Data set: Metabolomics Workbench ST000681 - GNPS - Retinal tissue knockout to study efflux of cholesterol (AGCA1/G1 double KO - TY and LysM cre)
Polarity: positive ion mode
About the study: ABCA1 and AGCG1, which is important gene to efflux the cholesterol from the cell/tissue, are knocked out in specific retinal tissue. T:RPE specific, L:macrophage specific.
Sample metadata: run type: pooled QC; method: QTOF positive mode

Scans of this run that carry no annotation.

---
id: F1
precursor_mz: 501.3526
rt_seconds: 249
mz_array: [174.147, 241.182, 259.190, 297.277, 371.316, 388.240, 388.368, 423.358, 429.030, 430.265, 430.390, 458.329, 458.417, 484.377]
intensity_array: [120, 50, 137, 185, 468, 32, 40, 52, 44, 51, 999, 35, 59, 43]

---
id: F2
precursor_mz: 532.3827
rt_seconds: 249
mz_array: [59.061, 174.147, 259.153, 259.189, 297.277, 313.275, 370.336, 371.316, 388.353, 430.247, 430.389, 458.359, 458.412, 458.434, 497.387, 501.361, 501.397, 532.387]
intensity_array: [33, 52, 39, 156, 145, 55, 35, 557, 53, 66, 999, 35, 51, 36, 165, 177, 45, 310]

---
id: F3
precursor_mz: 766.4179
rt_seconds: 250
mz_array: [184.074, 301.139, 302.145, 430.397, 580.438, 588.437, 606.450, 766.423]
intensity_array: [31, 15, 9, 9, 181, 15, 258, 999]

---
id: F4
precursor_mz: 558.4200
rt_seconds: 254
mz_array: [59.052, 170.079, 175.134, 198.988, 203.129, 231.160, 233.172, 279.185, 289.205, 291.159, 405.286, 405.379, 411.308, 423.265, 423.389, 440.298, 541.390, 558.427]
intensity_array: [34, 47, 64, 37, 31, 37, 78, 37, 35, 50, 43, 47, 65, 51, 78, 999, 125, 719]

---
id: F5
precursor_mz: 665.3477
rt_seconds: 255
mz_array: [119.086, 133.064, 235.149, 237.163, 279.121, 411.183, 429.185, 438.426, 440.287, 440.318, 441.192, 541.403, 545.258, 558.299, 558.335, 558.427, 558.478, 665.351]
intensity_array: [248, 313, 83, 418, 102, 126, 93, 61, 291, 272, 78, 192, 121, 135, 94, 943, 177, 999]

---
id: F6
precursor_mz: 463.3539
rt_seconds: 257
mz_array: [59.063, 284.297, 309.227, 326.252, 326.342, 445.360]
intensity_array: [41, 52, 403, 44, 999, 36]

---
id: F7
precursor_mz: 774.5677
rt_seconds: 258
mz_array: [184.073, 647.514, 756.555, 774.566]
intensity_array: [293, 166, 999, 655]

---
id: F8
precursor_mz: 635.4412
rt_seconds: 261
mz_array: [59.062, 223.063, 225.042, 227.019, 297.082, 299.061, 324.325, 341.107, 415.036, 480.253, 503.110, 521.119, 538.147, 538.317, 538.413, 538.467, 618.425, 635.443]
intensity_array: [46, 238, 120, 14, 43, 326, 30, 13, 18, 13, 35, 164, 121, 13, 105, 45, 24, 999]

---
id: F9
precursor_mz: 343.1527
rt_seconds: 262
mz_array: [163.075, 295.193, 302.144, 312.326]
intensity_array: [54, 30, 154, 999]

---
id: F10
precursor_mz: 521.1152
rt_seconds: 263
mz_array: [59.063, 163.077, 223.067, 256.161, 295.189, 297.169, 301.139, 302.145, 312.326, 326.335, 343.172, 343.218, 343.342, 504.322]
intensity_array: [59, 103, 55, 32, 57, 50, 93, 325, 999, 85, 562, 90, 44, 39]

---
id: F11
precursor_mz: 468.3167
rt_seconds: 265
mz_array: [133.085, 203.126, 231.159, 283.178, 307.217, 324.202, 324.244, 324.326, 337.223, 347.246, 365.222, 365.256, 382.242, 382.280, 382.374, 427.299, 451.362, 468.319]
intensity_array: [57, 49, 70, 195, 60, 80, 51, 999, 62, 50, 101, 49, 236, 564, 148, 56, 88, 328]

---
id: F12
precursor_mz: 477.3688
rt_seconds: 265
mz_array: [59.062, 133.088, 149.022, 231.157, 283.177, 324.227, 324.328, 365.226, 382.248, 382.283, 382.372, 433.406, 436.297, 451.358, 451.415, 468.281, 468.322, 468.386]
intensity_array: [452, 82, 86, 89, 447, 84, 999, 78, 371, 445, 145, 77, 132, 85, 77, 177, 759, 893]

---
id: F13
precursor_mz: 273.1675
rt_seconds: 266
mz_array: [59.061, 85.104, 118.090, 149.130, 163.140, 163.148, 273.170]
intensity_array: [99, 47, 98, 31, 33, 49, 999]

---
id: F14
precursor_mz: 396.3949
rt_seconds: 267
mz_array: [59.063, 101.060, 149.024, 150.026, 151.027, 195.123, 273.169, 309.230, 366.262, 366.377, 377.334, 394.248, 394.297, 396.394]
intensity_array: [999, 60, 37, 39, 46, 35, 42, 74, 88, 57, 33, 34, 56, 188]

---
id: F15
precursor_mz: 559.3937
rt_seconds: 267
mz_array: [59.062, 149.022, 195.118, 273.165, 309.225, 351.237, 366.263, 366.380, 377.332, 379.232, 379.358, 394.282, 394.307, 396.260, 396.310, 396.395, 541.473, 559.392]
intensity_array: [119, 58, 82, 134, 148, 83, 222, 62, 149, 92, 78, 78, 170, 999, 115, 779, 67, 139]

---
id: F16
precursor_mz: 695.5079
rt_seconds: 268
mz_array: [273.170, 309.228, 366.261, 394.293, 396.215, 396.264, 396.312, 396.396, 512.444, 541.482, 559.299, 559.378, 559.416, 559.474, 580.540, 636.434, 678.526, 695.511]
intensity_array: [26, 17, 51, 24, 15, 138, 14, 118, 167, 17, 25, 66, 87, 304, 281, 208, 19, 999]

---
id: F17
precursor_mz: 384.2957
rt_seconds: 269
mz_array: [59.051, 163.073, 175.131, 302.142, 303.304, 321.315, 338.341, 360.323, 367.269]
intensity_array: [67, 77, 48, 54, 72, 121, 999, 387, 282]

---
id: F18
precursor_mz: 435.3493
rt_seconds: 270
mz_array: [148.119, 153.053, 163.074, 175.133, 233.175, 301.144, 302.142, 303.303, 321.315, 338.340, 351.257, 360.323, 367.269, 367.360, 384.286, 384.333, 418.161, 435.350]
intensity_array: [45, 71, 38, 68, 76, 48, 113, 66, 149, 999, 43, 419, 826, 108, 130, 539, 920, 469]

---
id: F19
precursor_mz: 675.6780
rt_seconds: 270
mz_array: [184.071, 185.075, 186.076, 309.212, 321.316, 338.342, 360.322, 367.269, 379.287, 384.287, 384.311, 384.335, 417.340, 418.164, 435.345, 435.399, 616.163, 675.678]
intensity_array: [334, 114, 62, 48, 79, 708, 289, 329, 56, 115, 49, 261, 62, 999, 524, 289, 87, 51]

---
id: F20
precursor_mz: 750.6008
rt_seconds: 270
mz_array: [184.073, 185.079, 338.341, 360.320, 367.269, 384.289, 384.339, 413.265, 417.336, 418.160, 435.346, 435.404, 616.177, 675.302, 675.476, 675.528, 675.680, 676.315]
intensity_array: [480, 121, 666, 103, 184, 141, 144, 776, 74, 765, 391, 309, 365, 64, 112, 999, 130, 59]

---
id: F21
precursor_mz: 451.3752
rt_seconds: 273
mz_array: [59.062, 229.002, 335.178, 361.098, 393.371, 411.385, 417.159, 429.241, 451.375]
intensity_array: [45, 41, 43, 87, 54, 115, 999, 85, 506]

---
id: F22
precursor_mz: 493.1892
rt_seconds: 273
mz_array: [102.128, 165.029, 223.050, 229.003, 305.037, 361.096, 363.172, 417.159, 419.239, 473.222, 493.189]
intensity_array: [36, 38, 44, 47, 46, 96, 48, 999, 34, 283, 168]

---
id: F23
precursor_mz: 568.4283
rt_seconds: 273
mz_array: [119.086, 133.101, 145.100, 223.051, 229.002, 241.063, 305.034, 338.261, 361.097, 361.199, 417.158, 430.323, 473.225, 475.296, 476.367, 492.414, 493.190, 568.429]
intensity_array: [33, 43, 53, 84, 39, 44, 72, 67, 112, 39, 836, 38, 235, 36, 100, 49, 312, 999]

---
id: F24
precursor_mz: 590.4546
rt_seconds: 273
mz_array: [197.130, 305.035, 338.253, 361.090, 417.158, 430.325, 473.220, 476.366, 493.194, 493.418, 568.427, 590.456]
intensity_array: [34, 30, 47, 51, 428, 38, 106, 134, 185, 33, 999, 412]

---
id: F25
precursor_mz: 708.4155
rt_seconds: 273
mz_array: [88.112, 338.265, 417.160, 473.223, 476.368, 493.191, 493.351, 568.429, 590.456, 590.524, 708.415]
intensity_array: [240, 22, 206, 116, 46, 81, 19, 567, 371, 24, 999]

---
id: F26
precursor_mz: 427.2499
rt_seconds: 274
mz_array: [59.063, 62.983, 88.113, 101.058, 149.021, 205.101, 205.162, 213.001, 229.001, 410.288, 427.256]
intensity_array: [48, 55, 46, 84, 999, 79, 50, 76, 105, 119, 239]

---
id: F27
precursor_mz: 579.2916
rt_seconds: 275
mz_array: [184.072, 301.140, 361.094, 417.158, 470.334, 562.484, 566.254, 566.456, 579.293]
intensity_array: [37, 315, 30, 665, 52, 49, 33, 999, 50]

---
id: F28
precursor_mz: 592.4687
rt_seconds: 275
mz_array: [104.107, 184.072, 301.139, 417.160, 453.305, 544.483, 562.482, 562.509, 566.452, 579.283, 579.437, 579.526, 590.574, 592.470]
intensity_array: [43, 29, 163, 191, 9, 9, 20, 10, 289, 11, 10, 32, 11, 999]

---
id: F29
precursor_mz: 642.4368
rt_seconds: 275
mz_array: [215.143, 223.051, 241.060, 271.206, 279.115, 297.125, 335.178, 397.059, 433.155, 453.124, 509.187, 565.250, 621.313, 625.323, 625.416]
intensity_array: [46, 213, 38, 106, 198, 35, 126, 95, 53, 448, 999, 334, 784, 50, 46]

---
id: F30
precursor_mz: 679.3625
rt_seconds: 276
mz_array: [59.063, 184.073, 643.296, 661.530, 677.196, 679.364]
intensity_array: [104, 30, 106, 102, 19, 999]
